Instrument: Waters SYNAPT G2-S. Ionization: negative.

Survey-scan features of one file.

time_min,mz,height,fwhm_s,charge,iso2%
12.03,335.019,2.6e2,15,-,-
12.03,695.533,2.5e2,12,1,-
12.03,405.184,2.4e2,11,-,-
12.06,151.012,3.6e2,13,-,-
12.08,307.191,1.2e3,10,1,-
12.08,339.197,6.4e2,17,-,-
12.08,189.038,5.9e2,29,-,-
12.13,391.220,5.0e2,43,-,-
12.16,465.297,4.0e2,13,-,-
12.16,400.995,2.8e2,24,-,-
12.18,140.938,5.2e2,19,-,-
12.18,417.236,2.4e2,12,-,-
12.19,322.889,2.4e2,23,-,-
12.21,283.984,2.9e2,4,-,-
12.23,465.303,2.5e2,12,-,-
12.29,441.247,2.5e2,8,-,-
12.29,415.219,2.4e2,31,-,-
12.33,381.227,2.3e3,12,1,-
12.33,525.022,5.8e2,10,-,-
12.34,454.948,2.4e2,17,-,-
12.38,337.032,3.0e2,17,-,-
12.39,483.265,2.8e2,31,-,-
12.39,173.998,2.4e2,19,-,-
12.43,356.156,3.0e2,22,-,-
12.45,327.188,3.0e2,25,-,-
12.47,438.972,2.8e2,14,-,-
12.51,103.014,2.6e2,11,-,-
12.53,106.040,3.6e2,20,-,-
12.54,425.252,9.5e2,12,1,-
12.56,393.166,6.0e2,19,-,-
12.58,425.359,7.9e2,5,-,-
12.58,351.216,3.9e2,15,-,-
12.58,316.945,2.7e2,24,-,-
12.66,321.207,1.5e3,16,1,-
12.66,294.180,3.2e2,49,-,-
12.67,120.056,3.4e2,19,-,-
12.67,208.494,2.5e2,22,-,-
12.74,165.978,5.4e2,39,-,-
12.74,541.023,2.4e2,16,-,-
12.76,439.247,2.8e2,6,-,-
12.79,469.279,4.9e2,12,-,-
12.79,362.233,4.0e2,15,-,-
12.81,193.086,2.4e2,9,-,-
12.84,205.012,3.5e2,33,-,-
12.87,349.202,4.0e2,17,-,-
12.87,106.041,3.1e2,40,-,-
12.89,180.972,3.4e2,9,-,-
12.91,200.985,4.2e2,17,-,-
12.91,279.161,2.6e2,12,-,-
12.93,248.958,3.6e2,30,-,-
12.93,395.243,2.3e2,14,-,-
12.94,397.222,2.6e2,11,-,-
13.02,228.008,3.7e2,10,-,-
13.02,125.928,3.5e2,37,-,-
13.02,383.181,2.7e2,10,-,-
13.02,269.041,2.6e2,21,-,-
13.07,454.965,3.0e2,32,-,-
13.09,439.374,4.4e2,4,-,-
13.09,353.139,3.2e2,24,-,-
13.13,353.200,2.6e2,5,-,-
13.13,483.270,2.5e2,10,-,-
13.18,365.233,4.2e2,11,-,-
13.18,337.202,3.4e2,26,-,-
13.21,340.200,7.7e2,12,-,-
13.22,215.989,4.8e2,9,-,-
13.22,407.182,3.8e2,6,-,-
13.27,339.197,3.3e3,18,-,-
13.27,168.002,3.0e2,32,-,-
13.29,140.939,9.9e2,4,-,-
13.29,168.989,5.8e2,8,-,-
13.29,296.944,2.5e2,14,-,-
13.31,336.027,4.5e3,3,-,-
13.31,205.978,4.5e3,4,2,-
13.31,383.076,4.1e3,3,-,-
13.31,199.006,4.0e3,3,-,-
13.31,470.940,3.9e3,3,1,-
13.31,306.917,3.6e3,4,-,-
13.31,215.000,3.2e3,3,-,-
13.31,348.999,3.1e3,4,1,-
13.31,258.990,3.1e3,4,-,-
13.31,231.014,2.7e3,3,-,-
13.31,335.020,2.7e3,3,-,-
13.31,165.999,2.6e3,3,-,-
13.31,367.009,2.6e3,3,-,-
13.31,208.991,2.5e3,3,-,-
13.31,352.022,2.5e3,3,-,-
13.31,351.050,2.4e3,5,-,-
13.31,268.035,2.3e3,3,-,-
13.31,351.014,2.2e3,3,-,-
13.31,525.027,2.1e3,4,-,-
13.31,269.043,2.1e3,3,-,-
13.31,121.029,2.0e3,4,-,-
13.31,333.004,2.0e3,5,-,-
13.31,322.891,1.7e3,4,-,-
13.31,228.008,1.6e3,3,-,-
13.31,377.065,1.6e3,3,-,-
13.31,183.002,1.6e3,3,-,-
13.31,485.014,1.3e3,3,-,-
13.31,214.981,1.3e3,4,-,-
13.31,168.015,1.3e3,5,-,-
